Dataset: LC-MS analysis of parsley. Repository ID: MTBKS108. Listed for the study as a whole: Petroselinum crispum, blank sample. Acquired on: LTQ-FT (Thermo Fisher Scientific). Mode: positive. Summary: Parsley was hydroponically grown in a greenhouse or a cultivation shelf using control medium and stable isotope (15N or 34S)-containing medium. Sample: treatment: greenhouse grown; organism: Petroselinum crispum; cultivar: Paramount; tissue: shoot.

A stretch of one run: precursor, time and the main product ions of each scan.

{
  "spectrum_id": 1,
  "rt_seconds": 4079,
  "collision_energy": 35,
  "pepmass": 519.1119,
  "x": [271.0357, 433.1294, 475.0766],
  "height": [100, 22, 5]
}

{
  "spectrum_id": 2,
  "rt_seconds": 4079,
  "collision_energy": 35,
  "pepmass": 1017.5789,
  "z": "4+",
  "x": [307.8813, 342.2441, 343.1373, 378.0058, 479.6157, 519.2164, 567.2415, 586.3127, 606.2750, 708.3066, 710.1830, 726.0463, 747.0676, 818.0507, 823.1060, 836.5048, 837.2097, 841.9115, 846.3809, 851.3329, 855.4220, 888.0168, 918.8225, 943.3281, 944.8938, 957.1276, 973.3186, 981.5698, 999.5868, 1183.5278],
  "height": [40, 19, 31, 26, 13, 19, 36, 16, 25, 23, 38, 47, 16, 14, 22, 37, 21, 17, 23, 25, 97, 57, 34, 30, 58, 32, 36, 68, 100, 16]
}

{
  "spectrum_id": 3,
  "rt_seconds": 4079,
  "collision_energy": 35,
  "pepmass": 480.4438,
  "x": [146.8792, 151.1192, 164.9538, 227.1970, 237.2619, 244.3057, 253.3083, 274.9922, 293.3373, 296.2971, 299.2968, 308.3853, 317.2353, 319.1897, 320.8681, 323.2727, 339.3044, 347.3378, 349.2991, 370.0627, 374.3497, 392.3990, 407.4782, 416.2773, 421.4135, 423.3805, 427.3988, 434.2351, 435.3006, 444.3425, 445.1712, 452.7401, 462.1989, 463.0918, 465.0722, 470.7984],
  "height": [8, 8, 5, 12, 5, 12, 9, 8, 6, 14, 5, 6, 15, 5, 7, 10, 7, 5, 5, 10, 4, 10, 7, 6, 18, 22, 9, 10, 8, 4, 5, 12, 100, 31, 10, 8]
}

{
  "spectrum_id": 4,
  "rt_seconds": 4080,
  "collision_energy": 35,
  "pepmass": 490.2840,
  "x": [184.0604, 365.1152, 454.6971, 472.2505, 473.0384],
  "height": [5, 100, 8, 10, 6]
}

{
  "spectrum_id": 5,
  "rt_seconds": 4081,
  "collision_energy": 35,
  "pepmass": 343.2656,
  "x": [307.2244, 325.1868],
  "height": [4, 100]
}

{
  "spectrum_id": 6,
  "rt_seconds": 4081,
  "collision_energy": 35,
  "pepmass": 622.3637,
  "x": [191.0485, 234.9672, 278.8239, 454.8974, 475.5795, 496.4100, 497.1649, 604.4476],
  "height": [14, 18, 6, 8, 4, 10, 100, 5]
}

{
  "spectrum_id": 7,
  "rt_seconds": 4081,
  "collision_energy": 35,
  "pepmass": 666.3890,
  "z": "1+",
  "x": [191.0855, 234.9764, 278.9724, 322.9756, 366.9138, 498.9670, 541.0165],
  "height": [6, 21, 9, 12, 8, 9, 100]
}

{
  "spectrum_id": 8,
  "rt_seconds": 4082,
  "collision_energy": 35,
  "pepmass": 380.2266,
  "x": [140.0837, 200.1569, 204.2224, 216.1820, 236.2522, 264.3015, 267.0554, 279.1042, 280.2426, 284.9139, 290.1564, 298.9745, 322.1877, 334.1877, 335.1078, 335.8879, 343.7112, 344.4000, 345.2655, 348.2797, 360.3069, 362.2362, 363.2323, 364.0327],
  "height": [6, 6, 8, 8, 6, 6, 5, 16, 10, 7, 4, 6, 5, 38, 4, 5, 5, 11, 4, 7, 16, 100, 11, 7]
}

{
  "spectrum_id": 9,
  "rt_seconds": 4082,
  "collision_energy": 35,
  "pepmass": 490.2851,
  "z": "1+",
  "x": [365.0151, 472.3333],
  "height": [100, 7]
}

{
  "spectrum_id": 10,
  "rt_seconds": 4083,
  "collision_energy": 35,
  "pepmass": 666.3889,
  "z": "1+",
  "x": [191.0965, 235.0366, 278.8913, 323.0479, 367.0532, 498.9987, 541.1511],
  "height": [7, 15, 8, 7, 8, 9, 100]
}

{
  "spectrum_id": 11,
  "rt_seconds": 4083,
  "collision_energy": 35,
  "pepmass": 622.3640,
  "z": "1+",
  "x": [191.0695, 235.0150, 278.9854, 322.9563, 455.0296, 497.0569],
  "height": [12, 11, 8, 7, 9, 100]
}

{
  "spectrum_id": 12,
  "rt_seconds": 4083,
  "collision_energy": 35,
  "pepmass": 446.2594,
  "x": [169.0723, 321.0962, 400.2733, 409.8011, 410.7353, 428.1593, 428.9695],
  "height": [4, 100, 5, 6, 24, 32, 37]
}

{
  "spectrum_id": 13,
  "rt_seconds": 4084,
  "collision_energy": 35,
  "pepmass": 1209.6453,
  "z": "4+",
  "x": [351.2925, 491.5986, 547.0945, 586.6472, 616.5310, 630.0162, 885.1368, 955.3779, 981.3416, 1046.0702, 1047.5253, 1079.7295, 1191.1453, 1451.1396, 1475.5743, 1481.8820],
  "height": [76, 38, 45, 35, 66, 36, 100, 47, 66, 19, 55, 24, 56, 47, 85, 40]
}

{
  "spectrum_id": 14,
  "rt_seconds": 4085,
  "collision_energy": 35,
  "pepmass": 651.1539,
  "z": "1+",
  "x": [271.0270, 433.1469, 519.1161, 565.1608],
  "height": [100, 5, 72, 4]
}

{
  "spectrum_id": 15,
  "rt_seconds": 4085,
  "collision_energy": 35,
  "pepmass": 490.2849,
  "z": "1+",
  "x": [365.0885, 454.3438],
  "height": [100, 4]
}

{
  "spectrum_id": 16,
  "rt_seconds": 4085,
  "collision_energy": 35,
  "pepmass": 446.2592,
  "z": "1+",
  "x": [321.0473, 410.1885, 410.9502, 429.2945],
  "height": [100, 8, 10, 10]
}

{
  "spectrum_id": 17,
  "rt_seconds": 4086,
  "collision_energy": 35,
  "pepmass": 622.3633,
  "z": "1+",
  "x": [190.9911, 234.9534, 278.8895, 322.9067, 455.2090, 497.1075],
  "height": [12, 14, 7, 8, 8, 100]
}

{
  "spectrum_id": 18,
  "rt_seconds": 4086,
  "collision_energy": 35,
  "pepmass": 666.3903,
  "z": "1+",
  "x": [191.0127, 235.0202, 279.0478, 322.9736, 366.9688, 498.8918, 540.5975, 541.2352],
  "height": [8, 18, 9, 12, 9, 10, 17, 100]
}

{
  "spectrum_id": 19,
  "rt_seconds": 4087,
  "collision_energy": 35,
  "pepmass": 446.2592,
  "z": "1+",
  "x": [321.2333, 399.8889, 409.6738, 427.9212, 429.2182],
  "height": [100, 4, 4, 12, 16]
}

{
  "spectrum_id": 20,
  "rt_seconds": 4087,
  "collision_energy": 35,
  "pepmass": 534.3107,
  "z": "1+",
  "x": [191.0551, 234.9529, 367.0554, 408.4501, 409.0648],
  "height": [7, 5, 10, 11, 100]
}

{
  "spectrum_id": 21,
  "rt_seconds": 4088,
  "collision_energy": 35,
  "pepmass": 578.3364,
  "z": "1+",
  "x": [190.9672, 235.0664, 279.0159, 410.9975, 453.0739],
  "height": [10, 8, 7, 8, 100]
}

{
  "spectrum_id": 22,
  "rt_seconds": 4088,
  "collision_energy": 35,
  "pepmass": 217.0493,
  "x": [161.0227, 173.0840, 184.9245, 189.0540, 202.0170],
  "height": [6, 18, 39, 22, 100]
}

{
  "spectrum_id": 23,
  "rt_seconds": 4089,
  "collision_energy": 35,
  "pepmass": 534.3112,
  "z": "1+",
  "x": [191.1030, 279.0817, 367.0862, 409.0184],
  "height": [11, 5, 10, 100]
}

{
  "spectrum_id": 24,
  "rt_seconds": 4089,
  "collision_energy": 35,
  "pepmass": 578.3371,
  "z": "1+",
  "x": [190.9965, 234.9438, 278.9013, 411.0422, 453.0415],
  "height": [11, 9, 7, 12, 100]
}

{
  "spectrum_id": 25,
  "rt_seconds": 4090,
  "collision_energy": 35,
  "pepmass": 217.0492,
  "x": [160.9807, 173.0693, 184.9700, 188.9996, 201.9704],
  "height": [8, 18, 38, 21, 100]
}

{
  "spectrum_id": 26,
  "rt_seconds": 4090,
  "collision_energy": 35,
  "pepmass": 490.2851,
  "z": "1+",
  "x": [365.0579, 366.0583, 473.2289],
  "height": [43, 100, 7]
}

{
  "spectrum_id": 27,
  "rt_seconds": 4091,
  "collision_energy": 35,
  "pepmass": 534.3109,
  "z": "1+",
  "x": [190.9695, 278.7974, 367.0522, 409.0246],
  "height": [8, 5, 10, 100]
}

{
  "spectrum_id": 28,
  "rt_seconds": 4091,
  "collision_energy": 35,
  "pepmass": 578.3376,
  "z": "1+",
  "x": [190.9993, 235.0964, 278.9040, 410.9668, 453.2090],
  "height": [13, 11, 7, 14, 100]
}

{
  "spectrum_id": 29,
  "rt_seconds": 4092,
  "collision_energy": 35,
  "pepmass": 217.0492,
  "x": [160.9480, 173.0892, 185.0034, 189.0573, 201.9783],
  "height": [7, 17, 37, 25, 100]
}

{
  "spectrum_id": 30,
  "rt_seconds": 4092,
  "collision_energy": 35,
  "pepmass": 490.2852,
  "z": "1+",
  "x": [365.1086, 366.1406, 473.7049],
  "height": [44, 100, 6]
}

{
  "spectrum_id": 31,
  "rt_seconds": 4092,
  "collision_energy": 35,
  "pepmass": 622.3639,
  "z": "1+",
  "x": [190.9875, 192.0511, 234.9729, 278.8640, 280.0185, 323.9988, 456.1499, 497.2052, 498.1436, 605.5207],
  "height": [14, 7, 11, 9, 6, 5, 6, 42, 100, 5]
}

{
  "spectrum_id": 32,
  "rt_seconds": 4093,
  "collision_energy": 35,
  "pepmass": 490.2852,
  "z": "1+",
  "x": [365.2589, 366.1810, 455.6992, 473.3950],
  "height": [57, 100, 7, 5]
}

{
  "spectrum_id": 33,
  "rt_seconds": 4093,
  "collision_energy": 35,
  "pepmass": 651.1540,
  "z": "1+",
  "x": [271.0493, 272.0293, 404.1396, 433.9880, 476.1802, 519.1124, 520.1386, 566.0499, 633.7802],
  "height": [96, 91, 5, 6, 5, 30, 100, 9, 6]
}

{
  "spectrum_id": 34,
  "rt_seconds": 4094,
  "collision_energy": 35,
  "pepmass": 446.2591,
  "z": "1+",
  "x": [264.9715, 293.1287, 311.2538, 321.3572, 322.2148, 340.2298, 401.3327, 409.4324, 410.8417, 411.9099],
  "height": [5, 4, 35, 86, 100, 5, 6, 7, 13, 18]
}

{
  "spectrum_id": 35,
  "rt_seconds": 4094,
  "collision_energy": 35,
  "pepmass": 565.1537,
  "x": [271.0924, 433.0463],
  "height": [100, 47]
}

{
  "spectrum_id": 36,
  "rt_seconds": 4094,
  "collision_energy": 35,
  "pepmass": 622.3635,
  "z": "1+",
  "x": [191.0151, 192.0548, 234.9687, 235.9924, 323.0248, 455.7827, 497.0817, 498.1149, 605.4527],
  "height": [10, 5, 17, 5, 5, 10, 39, 100, 7]
}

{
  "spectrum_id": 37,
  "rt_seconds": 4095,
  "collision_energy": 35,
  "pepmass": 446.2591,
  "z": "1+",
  "x": [295.1512, 311.2448, 321.1003, 322.0409, 361.2541, 391.0901, 411.4856, 412.3665, 429.5116, 430.1913],
  "height": [6, 37, 63, 100, 4, 4, 35, 7, 44, 9]
}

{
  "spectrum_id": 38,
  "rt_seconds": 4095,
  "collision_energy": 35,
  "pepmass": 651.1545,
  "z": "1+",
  "x": [271.0666, 272.0323, 404.1960, 433.0700, 434.0996, 519.0302, 520.2137, 566.1374],
  "height": [92, 100, 7, 6, 9, 25, 89, 8]
}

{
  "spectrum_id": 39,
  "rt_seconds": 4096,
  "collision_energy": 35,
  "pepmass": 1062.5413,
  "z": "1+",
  "x": [864.4039, 882.6272, 900.3135, 1008.6799, 1026.1664, 1044.3467],
  "height": [7, 4, 9, 6, 60, 100]
}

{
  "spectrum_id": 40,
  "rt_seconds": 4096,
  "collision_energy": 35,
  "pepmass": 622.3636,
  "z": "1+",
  "x": [190.9666, 191.9688, 234.8872, 235.9156, 280.0129, 497.1063, 498.1802, 605.4018],
  "height": [14, 8, 8, 4, 7, 39, 100, 5]
}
